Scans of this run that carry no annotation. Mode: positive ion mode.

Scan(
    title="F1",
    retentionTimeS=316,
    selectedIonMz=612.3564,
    mz_values=np.array([171.149,199.108,199.143,217.133,227.103,229.118,245.126,342.181,344.182,427.271,455.265,472.290,583.323,584.325]),
    intensity_values=np.array([5732,3716,10000,1903,5337,2856,3074,4456,6968,1979,3604,1937,7246,2505])
)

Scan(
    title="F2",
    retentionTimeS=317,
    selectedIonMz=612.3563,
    mz_values=np.array([171.149,199.108,199.144,217.134,227.103,229.118,245.127,342.183,344.181,427.271,455.264,472.296,583.324,584.329]),
    intensity_values=np.array([6953,4070,10000,2085,5776,2400,3020,4436,6641,2109,3938,1810,6313,2732])
)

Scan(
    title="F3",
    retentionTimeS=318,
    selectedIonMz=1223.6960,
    mz_values=np.array([342.181,455.265,472.240,583.324,584.325,682.390,752.469,880.529,881.529,926.494,927.501,928.501,1025.568,1223.695]),
    intensity_values=np.array([1211,1273,1093,3892,1375,969,1763,5835,2869,8608,4465,1396,909,10000])
)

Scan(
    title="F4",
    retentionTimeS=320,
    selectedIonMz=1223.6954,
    mz_values=np.array([229.156,245.115,344.185,440.259,583.317,769.354,880.519,881.543,926.490,927.502,1219.657,1220.671,1221.665,1223.694]),
    intensity_values=np.array([1766,2277,1783,1648,3184,2089,5488,2717,10000,3826,7358,9204,4558,8506])
)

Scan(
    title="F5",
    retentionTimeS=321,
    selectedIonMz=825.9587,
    mz_values=np.array([197.128,199.107,227.102,230.113,296.197,331.162,344.182,345.183,455.264,583.323,626.349,707.408,725.418,726.420]),
    intensity_values=np.array([1724,1738,3950,3457,2416,2073,10000,2052,1962,4929,1869,2529,4521,2048])
)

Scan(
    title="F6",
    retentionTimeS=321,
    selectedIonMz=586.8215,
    mz_values=np.array([120.080,171.148,195.112,199.107,227.104,245.121,342.185,392.183,427.268,455.265,456.264,472.292,583.324,584.332]),
    intensity_values=np.array([3657,2369,4158,3689,5864,4700,5845,2690,2419,4839,2457,2791,10000,3989])
)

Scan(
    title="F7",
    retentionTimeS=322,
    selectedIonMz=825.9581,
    mz_values=np.array([199.108,227.103,230.114,296.197,331.162,344.182,345.185,455.266,583.323,584.326,626.350,707.407,725.418,726.421]),
    intensity_values=np.array([2144,4407,3022,2908,1879,10000,1962,1616,5151,1791,1860,2285,4214,1836])
)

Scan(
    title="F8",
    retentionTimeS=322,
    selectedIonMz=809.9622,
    mz_values=np.array([195.114,200.138,228.135,229.154,263.139,264.143,308.197,360.192,361.196,409.244,459.263,537.300,638.349,639.353]),
    intensity_values=np.array([331,704,325,323,4202,476,312,10000,2419,423,366,342,850,307])
)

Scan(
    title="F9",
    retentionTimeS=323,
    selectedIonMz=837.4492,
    mz_values=np.array([197.128,199.107,227.103,230.113,244.130,296.196,331.161,344.182,345.185,583.322,707.410,724.438,725.420,726.421]),
    intensity_values=np.array([2155,1949,3606,5054,2318,2443,2778,10000,1775,3755,2196,2458,4585,2028])
)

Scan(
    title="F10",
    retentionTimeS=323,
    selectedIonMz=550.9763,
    mz_values=np.array([169.132,197.130,199.106,217.135,227.104,229.154,230.115,244.128,245.130,342.179,420.151,438.164,455.267,533.237]),
    intensity_values=np.array([6061,10000,6319,8768,5386,6652,5510,7100,8426,5625,5442,5084,5902,4627])
)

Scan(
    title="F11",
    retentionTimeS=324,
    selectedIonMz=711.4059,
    mz_values=np.array([197.128,199.107,227.103,229.118,247.129,298.176,342.181,344.182,345.185,397.245,455.265,496.313,583.323,584.327]),
    intensity_values=np.array([1106,4236,5762,2397,1139,2556,1731,10000,1656,3447,2032,3542,3511,1225])
)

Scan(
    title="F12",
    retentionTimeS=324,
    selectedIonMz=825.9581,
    mz_values=np.array([199.107,227.102,230.113,296.197,331.161,344.182,345.185,395.265,455.264,583.323,584.327,626.350,707.407,725.416]),
    intensity_values=np.array([1810,3647,2688,2673,1615,10000,1693,1484,1648,5591,1545,1565,2233,4116])
)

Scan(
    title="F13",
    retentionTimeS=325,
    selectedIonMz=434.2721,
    mz_values=np.array([120.080,169.134,171.044,172.047,181.064,197.128,199.075,200.079,296.197,297.203,367.270,393.250,395.265,396.270]),
    intensity_values=np.array([1296,4304,6929,1179,1364,7114,10000,1434,6582,1085,977,1170,3992,1157])
)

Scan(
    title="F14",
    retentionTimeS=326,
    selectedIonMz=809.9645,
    mz_values=np.array([200.138,228.135,263.140,264.141,360.192,361.195,409.247,459.258,537.302,638.352]),
    intensity_values=np.array([819,339,4138,599,10000,2327,347,406,388,870])
)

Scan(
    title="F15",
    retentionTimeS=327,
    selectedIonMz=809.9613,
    mz_values=np.array([197.129,200.138,229.154,230.117,244.128,263.140,264.142,308.198,360.192,361.196,362.196,537.306,638.351]),
    intensity_values=np.array([361,530,355,323,795,3828,528,318,10000,2068,410,382,803])
)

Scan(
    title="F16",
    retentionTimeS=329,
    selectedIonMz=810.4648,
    mz_values=np.array([197.129,200.139,228.135,244.129,263.140,264.143,308.197,342.216,360.191,361.195,440.251,548.320,638.355,791.443]),
    intensity_values=np.array([531,573,442,3132,3662,487,424,423,10000,2328,707,558,840,645])
)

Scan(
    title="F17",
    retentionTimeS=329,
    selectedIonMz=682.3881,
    mz_values=np.array([169.131,173.128,183.149,197.129,226.119,229.154,230.116,263.139,296.196,340.163,360.191,361.196,453.245,638.352]),
    intensity_values=np.array([1572,1187,1146,998,1792,1516,1041,5479,1123,2444,10000,2681,2527,1486])
)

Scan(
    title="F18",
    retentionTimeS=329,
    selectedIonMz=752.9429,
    mz_values=np.array([183.148,197.128,211.146,215.137,229.153,244.128,245.129,263.141,308.197,360.192,361.195,622.033,638.359,751.432]),
    intensity_values=np.array([703,828,826,707,2152,689,707,5669,682,10000,1909,668,763,689])
)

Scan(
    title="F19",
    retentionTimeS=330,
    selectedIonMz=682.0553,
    mz_values=np.array([169.132,183.149,197.127,226.119,229.155,230.115,263.141,296.196,298.177,340.161,360.192,361.196,425.256,653.361]),
    intensity_values=np.array([1346,1449,1808,2030,1620,1160,6392,1584,1093,3110,10000,2458,1294,1102])
)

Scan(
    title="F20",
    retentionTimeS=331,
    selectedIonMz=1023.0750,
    mz_values=np.array([263.138,340.163,360.192,361.195,362.197,453.246,459.260,635.350,638.346,653.364,654.365]),
    intensity_values=np.array([1862,353,10000,1897,334,621,457,432,359,1122,496])
)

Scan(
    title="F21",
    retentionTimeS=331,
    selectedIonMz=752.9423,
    mz_values=np.array([183.148,211.147,217.134,229.153,244.128,245.128,263.138,264.143,308.197,360.192,361.194,622.033,751.390,751.429]),
    intensity_values=np.array([1146,1198,743,2373,734,800,5073,1025,637,10000,2529,1404,759,670])
)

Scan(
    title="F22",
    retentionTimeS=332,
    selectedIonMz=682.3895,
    mz_values=np.array([183.150,197.128,211.139,226.118,229.157,230.114,263.139,296.198,340.165,360.190,453.248,473.273,474.278,653.358]),
    intensity_values=np.array([2015,2441,1726,1650,1691,2013,5757,1357,2703,10000,2080,3828,2274,1826])
)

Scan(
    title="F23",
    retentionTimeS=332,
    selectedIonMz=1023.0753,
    mz_values=np.array([197.129,263.139,264.145,340.164,360.192,361.195,362.196,453.245,459.260,635.352,638.354,653.359,654.367]),
    intensity_values=np.array([360,1689,308,459,10000,2136,335,420,377,333,491,1362,320])
)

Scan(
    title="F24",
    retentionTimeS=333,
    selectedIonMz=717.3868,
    mz_values=np.array([169.133,197.129,245.115,246.117,310.140,342.180,381.214,409.209,455.267,480.283,508.275,509.281,583.322,584.330]),
    intensity_values=np.array([2869,1210,10000,1453,2673,1992,3572,5483,1663,1327,3779,1218,5063,2073])
)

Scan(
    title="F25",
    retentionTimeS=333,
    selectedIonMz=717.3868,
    mz_values=np.array([169.134,197.127,229.153,245.114,310.139,342.181,381.215,409.207,410.211,455.264,508.278,583.323,584.329,682.391]),
    intensity_values=np.array([2976,1197,1157,10000,1530,1699,2964,5200,1411,2384,3604,3591,1361,1174])
)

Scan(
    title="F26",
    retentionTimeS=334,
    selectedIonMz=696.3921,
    mz_values=np.array([200.141,211.145,228.137,245.115,246.120,342.183,376.227,427.271,455.264,473.275,537.311,583.326,584.322,638.346]),
    intensity_values=np.array([4639,1342,1615,10000,1076,2379,1343,1027,2107,1149,1075,3958,1536,1482])
)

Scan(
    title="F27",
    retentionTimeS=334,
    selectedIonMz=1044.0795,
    mz_values=np.array([245.114,246.118,342.183,355.163,373.174,455.266,583.324,584.328,638.348,827.430,828.431,829.433,865.477,1032.608]),
    intensity_values=np.array([10000,856,573,732,676,1014,3462,1107,576,4192,2233,496,726,861])
)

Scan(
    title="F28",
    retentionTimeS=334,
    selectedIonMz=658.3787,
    mz_values=np.array([120.080,126.057,183.149,217.130,229.154,245.114,246.117,342.181,427.269,455.265,472.299,583.328,584.326,638.352]),
    intensity_values=np.array([1353,1086,1471,1344,1951,10000,1874,2681,1680,1086,1142,2915,1281,1093])
)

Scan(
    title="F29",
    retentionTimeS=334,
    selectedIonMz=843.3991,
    mz_values=np.array([169.127,199.110,229.155,230.109,244.129,245.118,344.186,473.282,474.276,583.332,771.409,822.424,823.422,843.402]),
    intensity_values=np.array([314,277,770,207,342,610,406,463,278,305,354,371,615,10000])
)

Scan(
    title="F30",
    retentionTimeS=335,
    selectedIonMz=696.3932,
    mz_values=np.array([120.080,200.139,217.133,228.134,245.114,246.117,308.198,342.182,427.272,455.265,472.296,583.323,584.327,638.353]),
    intensity_values=np.array([699,4016,777,1138,10000,1302,689,1636,1099,1925,727,2939,1165,1346])
)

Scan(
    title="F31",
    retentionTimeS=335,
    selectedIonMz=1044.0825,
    mz_values=np.array([245.113,246.116,342.181,355.161,373.172,455.265,583.323,584.327,638.348,827.429,828.430,829.436,865.479,1032.604]),
    intensity_values=np.array([10000,1092,706,638,594,853,3262,1185,618,4148,1887,594,620,791])
)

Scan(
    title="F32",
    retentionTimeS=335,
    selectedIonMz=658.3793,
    mz_values=np.array([120.080,169.130,183.149,211.144,217.133,245.115,308.196,342.184,358.210,455.264,472.293,583.324,584.326,638.358]),
    intensity_values=np.array([1157,1095,1372,1807,2051,10000,1431,3367,1083,2284,1136,3677,1243,1417])
)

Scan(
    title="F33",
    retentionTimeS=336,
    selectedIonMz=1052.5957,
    mz_values=np.array([245.114,246.116,355.161,373.171,455.266,583.324,584.328,827.428,828.430,865.473,941.007,941.514,942.016,1032.604]),
    intensity_values=np.array([10000,1367,734,666,885,3176,970,4412,1741,654,1271,1171,590,731])
)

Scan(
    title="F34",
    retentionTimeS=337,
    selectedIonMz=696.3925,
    mz_values=np.array([120.080,155.116,200.139,217.133,228.133,245.114,246.118,342.182,409.245,427.270,455.264,583.324,584.328,638.348]),
    intensity_values=np.array([793,1009,4578,988,1434,10000,1102,2283,824,974,1830,3398,1444,1530])
)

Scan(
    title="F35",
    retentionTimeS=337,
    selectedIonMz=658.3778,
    mz_values=np.array([120.080,183.148,197.130,217.131,245.114,246.116,342.183,358.213,455.266,472.295,583.324,584.331,620.335,638.356]),
    intensity_values=np.array([1769,1602,1052,1398,10000,1035,1929,993,2250,1145,2776,1448,872,1086])
)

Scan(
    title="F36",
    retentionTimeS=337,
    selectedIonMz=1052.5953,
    mz_values=np.array([200.139,245.113,246.117,342.181,373.174,455.266,472.294,583.325,584.328,827.428,828.432,941.010,941.510,1032.603]),
    intensity_values=np.array([848,10000,1213,662,676,768,642,2922,1061,4412,1664,1052,981,662])
)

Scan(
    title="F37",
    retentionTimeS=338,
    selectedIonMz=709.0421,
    mz_values=np.array([120.081,155.118,183.113,183.149,200.139,211.143,228.137,229.153,245.114,583.326,632.997,633.332,633.665,634.019]),
    intensity_values=np.array([1818,1746,2458,3157,10000,1881,2294,2231,3926,2231,4185,4978,2598,1467])
)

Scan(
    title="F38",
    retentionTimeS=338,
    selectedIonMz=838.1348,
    mz_values=np.array([226.119,245.114,246.116,340.163,342.182,453.248,455.266,583.325,584.327,638.354,653.360,821.420,822.421,827.428]),
    intensity_values=np.array([889,10000,1370,1530,1216,1610,1346,3506,1129,1046,1942,3479,1516,1431])
)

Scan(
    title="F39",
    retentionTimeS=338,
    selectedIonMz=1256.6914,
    mz_values=np.array([245.114,246.117,373.175,453.244,455.265,583.325,584.328,635.352,653.362,654.364,827.428,828.431,829.437,1032.604]),
    intensity_values=np.array([8394,1185,1121,1048,1189,5220,1761,1304,4456,1815,10000,4719,1268,1368])
)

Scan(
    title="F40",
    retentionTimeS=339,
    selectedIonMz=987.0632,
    mz_values=np.array([211.145,245.113,246.117,342.182,355.161,373.174,455.266,472.291,583.323,584.323,638.350,751.435,827.426,828.430]),
    intensity_values=np.array([395,10000,1149,739,556,504,1093,682,3171,1045,392,750,2264,1482])
)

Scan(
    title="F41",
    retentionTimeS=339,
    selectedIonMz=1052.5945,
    mz_values=np.array([245.113,246.116,342.180,355.162,356.151,455.264,583.320,584.325,827.429,828.436,865.469,941.008,941.510,942.014]),
    intensity_values=np.array([10000,1124,908,666,613,867,2949,1115,4216,2203,645,1053,1270,668])
)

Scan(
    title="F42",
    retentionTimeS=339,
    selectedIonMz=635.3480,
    mz_values=np.array([120.080,183.149,199.107,211.145,217.135,219.148,227.101,229.113,245.124,326.173,342.180,344.177,455.265,583.325]),
    intensity_values=np.array([3914,5566,5659,3237,3835,2839,7510,2917,3538,2974,3723,10000,3022,4070])
)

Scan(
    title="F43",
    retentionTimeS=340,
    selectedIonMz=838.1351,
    mz_values=np.array([226.119,245.113,246.118,340.163,342.181,453.246,455.265,583.324,584.327,638.351,653.360,821.416,822.425,827.427]),
    intensity_values=np.array([986,10000,1277,1375,1230,1456,1271,3579,1132,996,1755,2715,1144,1353])
)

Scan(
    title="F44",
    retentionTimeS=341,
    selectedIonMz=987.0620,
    mz_values=np.array([245.113,246.115,342.183,355.157,373.172,455.268,472.285,583.325,584.331,751.437,827.429,828.431,829.427,984.483]),
    intensity_values=np.array([10000,1238,653,498,539,768,692,3333,987,479,2325,1207,443,462])
)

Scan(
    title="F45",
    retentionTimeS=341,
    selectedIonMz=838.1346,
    mz_values=np.array([226.117,245.114,246.117,340.162,342.180,453.247,455.265,583.323,584.327,638.351,653.362,821.418,822.419,827.428]),
    intensity_values=np.array([1074,10000,1403,1501,1487,1633,1449,3340,1082,1102,1705,3862,1571,1462])
)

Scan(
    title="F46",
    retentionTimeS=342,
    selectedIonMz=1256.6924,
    mz_values=np.array([245.114,373.171,453.248,455.262,583.324,584.327,635.349,653.362,654.363,827.428,828.430,829.434,926.499,1032.607]),
    intensity_values=np.array([7637,908,1004,1281,4553,1813,1057,3442,1635,10000,4087,1244,916,925])
)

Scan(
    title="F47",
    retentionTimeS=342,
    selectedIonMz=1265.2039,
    mz_values=np.array([245.113,340.159,373.174,453.245,455.265,583.325,584.327,635.343,653.360,654.368,827.428,828.432,829.435,1032.603]),
    intensity_values=np.array([9312,1260,1650,1885,1186,5444,1899,1256,4639,1689,10000,4736,1483,1316])
)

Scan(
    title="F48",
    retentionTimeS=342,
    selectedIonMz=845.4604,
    mz_values=np.array([226.117,229.158,245.114,246.117,340.166,453.247,455.267,583.323,584.323,638.349,653.371,749.423,827.426,843.401]),
    intensity_values=np.array([594,787,6284,723,926,907,697,1818,861,609,1047,586,820,10000])
)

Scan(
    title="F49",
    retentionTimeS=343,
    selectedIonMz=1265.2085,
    mz_values=np.array([245.114,373.174,453.248,455.268,472.286,583.323,584.322,635.367,653.357,654.362,827.426,828.434,829.440,926.498]),
    intensity_values=np.array([7231,1221,2620,2013,1364,6196,2214,1288,5361,1853,10000,4597,1465,1504])
)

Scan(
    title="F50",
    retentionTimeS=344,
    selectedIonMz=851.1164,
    mz_values=np.array([98.062,169.135,173.127,201.126,226.119,229.157,245.113,340.161,344.184,453.246,583.323,749.924,784.091,827.431]),
    intensity_values=np.array([1482,1482,1490,1974,3384,6108,10000,3455,2344,1788,3491,2874,1666,1581])
)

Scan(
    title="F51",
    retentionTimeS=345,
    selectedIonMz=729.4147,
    mz_values=np.array([195.113,199.109,200.140,217.134,227.104,228.134,245.127,342.183,344.182,455.264,472.295,583.324,584.324,638.351]),
    intensity_values=np.array([2053,3013,9238,1982,4836,2118,1941,4421,10000,3359,2214,7817,3411,2502])
)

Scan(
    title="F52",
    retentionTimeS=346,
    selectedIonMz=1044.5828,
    mz_values=np.array([199.106,227.103,245.113,342.182,344.182,345.187,455.267,472.240,583.325,584.332,638.348,827.431,926.499,927.498]),
    intensity_values=np.array([616,1987,2484,800,10000,1462,938,690,3359,1020,589,806,3276,1870])
)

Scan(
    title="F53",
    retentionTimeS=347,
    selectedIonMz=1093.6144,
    mz_values=np.array([227.103,229.118,342.181,344.182,345.185,455.265,472.240,583.324,584.328,865.475,926.495,927.497,928.501,1032.605]),
    intensity_values=np.array([2102,605,589,10000,1874,709,807,2542,921,638,4482,2443,749,721])
)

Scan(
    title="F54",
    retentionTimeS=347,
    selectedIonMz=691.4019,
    mz_values=np.array([199.109,211.144,217.132,227.102,245.128,342.180,344.182,345.186,427.269,455.264,486.273,583.323,584.328,638.352]),
    intensity_values=np.array([2563,2340,2605,6143,4534,3015,10000,2134,2217,4792,1943,7954,3875,1799])
)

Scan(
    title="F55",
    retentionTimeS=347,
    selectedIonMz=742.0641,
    mz_values=np.array([155.118,183.113,183.150,195.112,200.139,227.101,228.134,344.183,583.325,666.018,666.359,666.692,667.024,667.357]),
    intensity_values=np.array([1917,1610,1523,1189,10000,1552,2922,2404,1820,4177,2771,2192,1588,1177])
)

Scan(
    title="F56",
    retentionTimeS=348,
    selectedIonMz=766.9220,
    mz_values=np.array([169.133,227.103,310.140,342.183,344.182,381.214,409.209,410.211,455.265,480.284,508.277,509.281,583.324,584.328]),
    intensity_values=np.array([4600,3440,3835,2194,7349,5605,10000,2524,2729,2656,7603,2452,6748,2832])
)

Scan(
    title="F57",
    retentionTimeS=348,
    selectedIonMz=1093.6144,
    mz_values=np.array([227.103,229.118,344.182,345.185,455.264,472.241,583.323,584.327,638.352,865.477,926.497,927.498,928.504,1032.604]),
    intensity_values=np.array([2314,664,10000,1801,792,887,2651,931,659,662,4973,2729,767,865])
)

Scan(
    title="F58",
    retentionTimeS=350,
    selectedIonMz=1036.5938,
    mz_values=np.array([199.109,227.103,229.119,247.129,342.179,344.182,345.184,455.265,472.242,583.323,584.326,751.433,926.493,927.496]),
    intensity_values=np.array([725,2424,706,696,851,10000,1926,815,820,2529,1062,620,3193,1512])
)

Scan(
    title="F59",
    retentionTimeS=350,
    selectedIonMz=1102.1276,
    mz_values=np.array([227.103,229.119,344.182,345.186,455.260,472.239,583.323,584.326,638.352,926.491,927.495,928.501,990.538,991.045]),
    intensity_values=np.array([2347,779,10000,1948,767,870,2676,1012,724,4634,2281,831,1097,968])
)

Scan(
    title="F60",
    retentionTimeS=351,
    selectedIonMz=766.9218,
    mz_values=np.array([169.134,199.105,227.103,229.158,245.118,296.195,342.186,344.184,381.217,409.206,427.265,455.271,508.277,583.324]),
    intensity_values=np.array([4580,3523,6162,4797,2717,4448,2979,10000,3960,4475,3755,3416,3262,5830])
)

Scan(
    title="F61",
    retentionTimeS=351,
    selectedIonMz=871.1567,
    mz_values=np.array([197.127,199.107,227.103,340.163,342.183,344.182,345.184,453.245,455.265,473.279,583.322,584.323,638.352,653.363]),
    intensity_values=np.array([1290,2157,4897,1830,1752,10000,1268,1628,2037,1292,5190,1763,1897,2776])
)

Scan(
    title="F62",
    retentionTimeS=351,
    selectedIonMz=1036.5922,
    mz_values=np.array([199.108,227.102,229.118,247.129,342.180,344.182,345.184,455.263,472.239,583.324,584.324,751.431,926.496,927.499]),
    intensity_values=np.array([729,2747,711,554,848,10000,1787,778,729,2693,895,569,3191,1464])
)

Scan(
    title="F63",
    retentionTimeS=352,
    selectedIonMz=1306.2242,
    mz_values=np.array([227.104,245.112,344.181,345.186,454.233,472.239,583.326,584.324,635.348,653.361,654.365,926.496,927.494,928.498]),
    intensity_values=np.array([1729,930,10000,1648,997,1186,3115,1022,1121,2708,1360,7329,4133,1105])
)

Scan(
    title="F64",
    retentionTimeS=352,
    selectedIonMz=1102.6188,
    mz_values=np.array([227.101,344.182,345.184,365.220,472.239,583.324,584.325,594.325,926.496,927.493,990.538,1083.547,1084.545,1085.557]),
    intensity_values=np.array([1996,10000,1782,1517,1115,3235,1288,1726,4011,1915,1127,7822,6494,2307])
)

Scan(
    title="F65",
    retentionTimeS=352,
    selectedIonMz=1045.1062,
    mz_values=np.array([199.108,211.147,227.101,229.153,342.179,344.182,345.185,455.267,472.248,583.324,584.321,751.437,926.493,927.498]),
    intensity_values=np.array([757,629,2366,838,632,10000,1560,664,659,2913,830,877,2656,1622])
)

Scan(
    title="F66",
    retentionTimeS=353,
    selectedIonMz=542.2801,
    mz_values=np.array([136.075,155.081,183.150,187.104,213.086,217.129,229.153,245.130,284.161,312.154,337.226,365.220,447.224,475.217]),
    intensity_values=np.array([9663,6138,7539,3464,10000,4412,4844,4224,4216,4578,4707,3411,3472,3635])
)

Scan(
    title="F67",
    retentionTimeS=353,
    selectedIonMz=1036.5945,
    mz_values=np.array([199.110,227.101,229.155,245.113,342.179,344.182,345.184,455.262,472.242,583.324,584.323,751.435,926.496,927.506]),
    intensity_values=np.array([844,2656,1089,1484,736,10000,1714,772,837,3357,1271,764,2627,1669])
)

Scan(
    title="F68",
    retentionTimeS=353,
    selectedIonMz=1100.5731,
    mz_values=np.array([337.222,344.182,365.220,583.325,594.320,609.337,719.340,839.428,926.503,1055.547,1083.546,1084.551,1085.548,1086.556]),
    intensity_values=np.array([628,1440,745,551,383,435,549,566,310,459,10000,5967,2002,379])
)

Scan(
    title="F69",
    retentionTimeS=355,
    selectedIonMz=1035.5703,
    mz_values=np.array([229.154,245.113,246.114,344.184,583.326,584.329,638.353,827.429,828.428,829.433,848.449,926.496,1032.607,1033.606]),
    intensity_values=np.array([2008,10000,1317,2043,5469,1593,2018,4607,2305,1108,1567,1805,2457,1321])
)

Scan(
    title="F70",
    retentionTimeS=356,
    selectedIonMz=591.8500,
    mz_values=np.array([120.079,127.086,155.081,183.150,211.144,217.132,245.128,279.170,310.214,342.183,376.224,409.278,473.276,474.279]),
    intensity_values=np.array([1837,1711,6069,6255,5591,4966,5435,2488,3945,1757,4609,3018,10000,2654])
)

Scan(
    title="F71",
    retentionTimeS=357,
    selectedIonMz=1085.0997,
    mz_values=np.array([227.103,337.224,344.180,365.219,583.324,584.323,609.342,638.347,719.336,926.495,927.506,1032.606,1055.550,1083.545]),
    intensity_values=np.array([1192,1207,6260,1343,2568,1045,1350,1393,999,2578,1514,1158,988,10000])
)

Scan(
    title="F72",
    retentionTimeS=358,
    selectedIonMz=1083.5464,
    mz_values=np.array([227.104,312.149,337.226,344.181,365.221,577.298,583.321,594.318,609.342,638.347,719.340,926.492,927.501,1083.545]),
    intensity_values=np.array([837,793,1376,3425,1826,913,1476,782,1229,1014,787,1242,858,10000])
)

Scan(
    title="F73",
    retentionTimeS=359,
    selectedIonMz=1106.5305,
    mz_values=np.array([229.155,245.114,331.168,344.184,360.200,455.266,473.268,519.313,648.308,670.300,1085.541,1086.553,1104.582,1106.531]),
    intensity_values=np.array([1249,683,545,1857,571,460,764,571,471,455,1410,429,524,10000])
)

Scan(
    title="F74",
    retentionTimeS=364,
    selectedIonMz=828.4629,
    mz_values=np.array([229.135,245.124,279.167,310.191,328.206,338.185,342.180,356.204,376.221,473.277,474.280,681.397,810.452,811.453]),
    intensity_values=np.array([923,508,583,1572,939,585,559,595,1379,10000,2637,539,1693,848])
)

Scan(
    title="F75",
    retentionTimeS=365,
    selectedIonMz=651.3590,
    mz_values=np.array([183.149,211.144,212.144,213.081,229.159,231.088,278.092,298.166,299.170,326.160,326.207,327.163,327.210,423.216]),
    intensity_values=np.array([4873,10000,1167,1750,1604,3713,1134,9385,1982,9688,3662,1338,963,1006])
)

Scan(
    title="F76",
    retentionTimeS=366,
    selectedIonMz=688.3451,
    mz_values=np.array([116.070,183.149,184.150,211.144,212.149,229.156,250.061,268.071,326.209,335.151,336.153,363.145,364.149,460.197]),
    intensity_values=np.array([668,5884,812,5259,809,484,1407,2435,1876,10000,2413,6396,1218,1230])
)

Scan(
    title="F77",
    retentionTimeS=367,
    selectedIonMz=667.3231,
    mz_values=np.array([264.113,265.119,292.110,293.106,295.165,333.166,342.184,376.223,437.195,473.281,474.290,540.005,622.028,623.035]),
    intensity_values=np.array([4734,538,3081,834,2179,635,366,485,967,2201,507,596,10000,1214])
)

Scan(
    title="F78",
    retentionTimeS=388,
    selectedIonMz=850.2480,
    mz_values=np.array([223.070,225.043,267.012,281.048,285.010,299.062,341.017,355.071,356.072,357.069,359.026,360.049,371.097,430.086]),
    intensity_values=np.array([2351,1106,1361,1510,1095,2013,2185,10000,3308,1914,2312,952,2373,2556])
)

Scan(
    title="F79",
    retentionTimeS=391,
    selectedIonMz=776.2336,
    mz_values=np.array([223.061,224.061,267.002,281.051,297.083,299.060,341.014,355.068,356.072,357.065,359.027,371.100,429.090,445.125]),
    intensity_values=np.array([2472,1089,1132,2715,1019,2184,1893,10000,2603,1837,2482,2327,2212,1481])
)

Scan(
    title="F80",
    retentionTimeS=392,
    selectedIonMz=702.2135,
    mz_values=np.array([223.064,225.042,267.000,281.052,285.009,299.064,341.017,355.071,356.070,357.067,359.028,371.102,429.090,430.095]),
    intensity_values=np.array([5166,2329,1758,2991,1896,2935,3296,10000,2834,1738,2546,1434,3296,1249])
)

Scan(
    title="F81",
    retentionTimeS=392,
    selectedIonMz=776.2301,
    mz_values=np.array([223.064,225.043,281.051,285.008,299.061,341.018,355.071,356.070,357.071,359.027,371.100,372.098,429.086,430.092]),
    intensity_values=np.array([3088,1225,1793,1705,3474,1642,10000,3799,1407,2520,3433,1024,1987,1053])
)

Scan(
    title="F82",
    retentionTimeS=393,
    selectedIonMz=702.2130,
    mz_values=np.array([223.064,224.064,225.044,266.999,281.053,285.010,299.061,341.020,355.070,356.074,357.067,359.029,371.100,429.090]),
    intensity_values=np.array([3835,1266,1418,1360,2294,2036,2986,2487,10000,2280,1018,3025,1730,1747])
)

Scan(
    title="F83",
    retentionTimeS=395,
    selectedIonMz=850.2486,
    mz_values=np.array([223.064,266.999,281.050,299.064,300.061,341.018,355.070,356.071,359.026,371.103,372.103,429.086,430.091,445.121]),
    intensity_values=np.array([2467,1079,2056,2457,1106,2903,10000,2571,2472,3818,1266,2598,1089,1393])
)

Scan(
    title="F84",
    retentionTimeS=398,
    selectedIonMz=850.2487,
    mz_values=np.array([223.062,281.051,285.007,299.063,341.013,355.070,356.073,359.028,371.105,373.098,429.090,430.087,431.087,445.117]),
    intensity_values=np.array([4297,1573,1752,4421,1384,10000,2947,3828,3508,1373,3984,1318,1189,1692])
)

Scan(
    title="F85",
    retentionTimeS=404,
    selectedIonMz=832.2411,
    mz_values=np.array([147.064,207.029,221.084,225.045,239.092,266.999,281.051,285.010,299.059,355.070,356.072,359.028,429.091,503.121]),
    intensity_values=np.array([1313,1416,2305,1722,5122,1038,4277,1569,3020,10000,3066,986,1390,1104])
)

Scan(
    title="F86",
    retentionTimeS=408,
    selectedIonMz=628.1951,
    mz_values=np.array([207.032,223.063,224.065,225.043,266.999,281.051,285.010,299.061,341.017,355.071,356.072,357.069,359.030,371.100]),
    intensity_values=np.array([1214,5850,1185,2244,2554,2700,3250,3384,1482,10000,3169,1825,1775,1653])
)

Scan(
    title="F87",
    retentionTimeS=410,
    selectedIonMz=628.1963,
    mz_values=np.array([223.064,225.052,267.000,281.049,285.009,286.006,299.062,300.062,341.018,355.071,356.069,357.068,359.028,371.099]),
    intensity_values=np.array([7275,1877,2495,3281,3989,1140,2839,1317,1345,10000,3352,3032,2446,1644])
)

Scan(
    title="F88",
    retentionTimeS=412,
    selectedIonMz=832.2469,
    mz_values=np.array([221.085,239.093,281.054,285.010,296.106,299.063,301.052,355.070,356.073,357.068,359.039,415.027,420.001,429.097]),
    intensity_values=np.array([2576,1830,1666,970,773,2235,767,10000,3188,2734,795,970,800,767])
)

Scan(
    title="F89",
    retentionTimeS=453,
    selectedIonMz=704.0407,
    mz_values=np.array([154.079,233.126,278.053,341.235,347.035,389.198,412.450,582.045,602.025,605.301,616.817,621.342,644.011,645.016]),
    intensity_values=np.array([543,743,555,543,850,525,714,572,914,584,708,578,10000,1587])
)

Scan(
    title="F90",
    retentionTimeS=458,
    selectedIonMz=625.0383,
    mz_values=np.array([475.997,477.990,540.006,541.011,558.017,622.029,623.033]),
    intensity_values=np.array([373,594,1214,311,441,10000,3389])
)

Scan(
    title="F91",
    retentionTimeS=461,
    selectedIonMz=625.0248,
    mz_values=np.array([477.988,540.006,541.012,558.016,622.029,623.031]),
    intensity_values=np.array([520,1290,360,335,10000,2893])
)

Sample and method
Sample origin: Staphylococcus aureus
Acquired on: impact
This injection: medium: CA-MHB; method: positive polarity, MS2; strain: TCH1516; time: 4.0 h
Study: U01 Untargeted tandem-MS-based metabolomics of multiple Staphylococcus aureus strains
